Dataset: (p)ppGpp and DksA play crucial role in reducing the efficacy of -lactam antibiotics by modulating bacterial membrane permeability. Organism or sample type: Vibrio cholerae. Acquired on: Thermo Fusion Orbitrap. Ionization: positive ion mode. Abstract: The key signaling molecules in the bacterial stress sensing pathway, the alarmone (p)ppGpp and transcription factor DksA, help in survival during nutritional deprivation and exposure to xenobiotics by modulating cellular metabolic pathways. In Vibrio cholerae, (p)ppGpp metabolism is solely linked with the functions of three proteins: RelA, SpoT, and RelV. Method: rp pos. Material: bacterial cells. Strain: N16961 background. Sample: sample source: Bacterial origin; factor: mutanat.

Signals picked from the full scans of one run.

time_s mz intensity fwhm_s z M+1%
348 229.2163 4.2e3 16 - -
348 235.1905 4.2e3 11 - -
350 483.7318 3.0e4 7 - -
350 504.2665 1.6e4 7 - -
350 300.1920 1.1e4 11 - -
350 299.1264 7.5e3 135 - -
350 343.1982 6.2e3 14 - -
350 265.2163 3.9e3 34 - -
350 428.3818 3.8e3 21 - -
352 314.2074 3.8e4 7 - -
352 185.0808 3.0e4 7 - -
352 102.0915 2.8e4 300 - -
352 359.2654 2.7e4 7 - -
352 180.1363 2.7e4 5 - -
352 460.2402 2.4e4 7 - -
352 183.1013 1.0e4 16 - -
352 177.9924 5.7e3 28 - -
352 520.1394 5.4e3 14 - -
352 161.0961 4.1e3 20 - -
354 473.2720 2.2e4 5 - -
354 474.2560 2.2e4 14 - -
354 286.1763 6.7e3 11 - -
354 115.0385 6.1e3 55 - -
354 253.2527 5.6e3 53 - -
354 152.9693 4.6e3 21 - -
354 239.0890 3.9e3 14 - -
355 340.1253 1.3e4 7 - -
355 344.2070 1.1e4 9 - -
355 282.2792 5.2e3 30 - -
355 168.0080 5.1e3 44 - -
355 125.1326 5.1e3 55 - -
355 217.0319 4.9e3 9 - -
355 243.1956 4.0e3 27 - -
355 203.1067 3.7e3 27 - -
357 462.5748 1.2e4 7 - -
357 130.1591 1.2e4 28 - -
357 247.2268 7.6e3 316 - -
357 249.1851 6.6e3 28 - -
357 235.2462 6.4e3 138 - -
357 211.2057 6.4e3 71 - -
357 430.0884 4.6e3 7 - -
357 281.2477 4.4e3 20 - -
357 85.0286 3.9e3 32 - -
359 205.0859 1.4e4 339 - -
359 214.0897 6.9e3 234 - -
359 195.1227 6.6e3 21 - -
359 238.0790 6.3e3 186 - -
359 150.0059 5.8e3 92 - -
359 173.0788 4.6e3 48 - -
361 121.0077 3.0e4 259 - -
361 690.3669 2.3e4 5 - -
361 148.9757 2.2e4 7 - -
361 282.2217 1.5e4 411 - -
361 137.0592 5.1e3 71 - -
361 197.1150 5.0e3 48 - -
362 158.0812 5.3e3 60 - -
362 173.0802 4.9e3 74 - -
362 392.2878 3.8e3 28 - -
364 207.0628 4.4e4 20 1 12
364 261.1445 1.4e4 12 - -
364 512.2708 1.0e4 11 3 81
364 117.1023 5.8e3 34 - -
364 229.1799 5.1e3 153 - -
364 110.1046 4.6e3 20 - -
366 283.1752 3.6e4 7 - -
366 138.0550 1.4e4 27 - -
366 284.9286 5.2e3 30 - -
366 305.2517 3.8e3 21 - -
368 223.2057 1.4e4 326 - -
368 112.1203 1.0e4 146 - -
368 72.0445 9.4e3 224 - -
368 173.0288 7.6e3 193 - -
368 243.1340 6.7e3 7 - -
368 203.1278 5.6e3 41 - -
368 152.0165 5.4e3 32 - -
368 206.0669 4.3e3 18 - -
368 256.0792 3.8e3 11 - -
369 447.2403 2.2e4 7 - -
369 444.2817 7.1e3 11 - -
369 225.1851 6.4e3 59 - -
369 375.0952 5.9e3 34 - -
369 176.9845 5.5e3 21 - -
369 153.0071 5.0e3 20 - -
369 356.0697 4.8e3 30 - -
369 149.0961 4.8e3 69 - -
371 237.0793 3.5e4 298 - -
371 148.9758 2.5e4 16 - -
371 165.0910 1.6e4 28 - -
371 91.0391 1.1e4 192 - -
371 135.0233 1.1e4 199 - -
371 161.0122 9.6e3 181 - -
371 208.1777 6.8e3 268 - -
371 215.2006 5.3e3 9 - -
373 167.1066 1.4e4 37 - -
373 459.2766 9.9e3 16 - -
373 360.2383 9.7e3 11 - -
373 561.2882 9.3e3 7 - -
373 185.0057 5.1e3 21 - -
373 195.0994 5.0e3 14 - -
373 143.9969 4.9e3 32 - -
375 195.0877 1.7e4 534 - -
375 215.0891 1.1e4 9 - -
375 426.9010 6.5e3 7 - -
375 213.1486 5.7e3 206 - -
375 394.3471 5.2e3 41 - -
375 173.1537 5.1e3 30 - -
375 241.1799 4.9e3 73 - -
377 373.0379 2.2e4 7 - -
377 181.0287 2.0e4 206 - -
377 177.1638 1.2e4 280 - -
377 157.0859 1.1e4 99 - -
377 435.2460 6.6e3 9 - -
377 151.0753 6.6e3 96 - -
377 128.1071 6.1e3 57 - -
377 153.0526 4.9e3 23 - -
377 201.1121 4.6e3 44 - -
377 278.2327 4.5e3 12 - -
377 166.0863 4.2e3 18 - -
377 223.0957 4.1e3 11 - -
378 456.2818 2.5e4 5 - -
378 422.2324 2.0e4 7 - -
378 388.8359 2.0e4 20 3 48
378 417.2344 1.5e4 7 - -
378 195.1227 6.7e3 48 - -
378 253.2527 5.4e3 25 - -
378 257.1359 5.1e3 21 - -
378 177.9925 5.1e3 32 - -
380 336.1919 6.4e3 12 - -
380 242.2195 5.1e3 21 - -
380 171.1744 4.5e3 27 - -
380 193.1223 3.7e3 18 - -
382 162.9914 4.2e4 46 - -
382 389.2396 3.7e4 7 - -
382 429.2345 3.2e4 7 - -
382 448.5765 1.1e4 37 3 89
382 623.3515 6.9e3 9 - -
382 334.1762 6.8e3 16 - -
382 271.1710 6.5e3 11 - -
382 159.0652 6.1e3 156 - -
382 520.1392 5.4e3 12 - -
382 332.2797 5.3e3 28 - -
382 112.0758 4.3e3 69 - -
384 167.0131 3.2e4 218 - -
384 195.1380 5.9e3 310 - -
384 227.1642 5.9e3 82 - -
384 81.0530 4.8e3 34 - -
384 285.2789 4.8e3 28 - -
384 129.0660 4.0e3 20 - -
385 417.5493 1.7e4 5 - -
385 365.2290 1.5e4 5 - -
385 225.1824 1.0e4 195 - -
385 479.1433 7.8e3 103 - -
385 307.1905 6.1e3 208 - -
385 115.0388 4.4e3 37 - -
385 168.0080 4.3e3 21 - -
387 410.1923 1.5e4 7 - -
387 203.0162 7.9e3 186 - -
387 76.0395 6.2e3 114 - -
387 209.1148 4.8e3 11 - -
387 226.1591 4.3e3 37 - -
389 469.7272 2.7e4 5 - -
389 402.1986 2.6e4 7 - -
389 417.2344 2.4e4 9 - -
389 282.2792 7.7e3 62 - -
389 313.2140 6.1e3 158 - -
389 243.2319 5.7e3 80 - -
389 428.3818 4.3e3 14 - -
389 122.0894 3.3e3 12 - -
391 265.1547 3.6e4 7 - -
391 543.7932 2.5e4 9 2 53
391 316.2231 1.8e4 11 - -
391 169.0858 1.7e4 7 - -
391 502.2651 8.0e3 12 - -
391 383.5525 6.9e3 11 - -
391 531.3034 6.7e3 7 - -
391 191.0679 6.1e3 18 - -
391 100.1122 6.1e3 82 - -
391 326.2075 5.1e3 11 - -
391 249.1850 4.2e3 16 - -
391 392.2877 4.1e3 21 - -
393 514.2207 3.0e4 7 2 35
393 595.8245 2.7e4 11 2 66
393 343.1494 1.8e4 9 - -
393 183.1016 1.2e4 39 - -
393 478.1463 1.0e4 216 - -
393 139.1392 5.2e3 28 - -
393 169.0472 4.6e3 18 - -
393 255.1955 4.5e3 66 - -
393 171.0631 4.1e3 23 - -
394 327.2013 3.5e4 7 - -
394 359.2289 6.8e3 12 - -
394 172.1414 4.4e3 32 - -
394 179.1054 4.2e3 55 - -
396 344.2279 4.0e4 7 - -
396 537.7931 3.2e4 5 - -
396 360.2130 3.0e4 11 - -
396 148.9758 2.3e4 23 - -
396 169.0859 1.0e4 18 - -
396 538.2950 1.0e4 7 - -
396 177.0071 7.4e3 60 - -
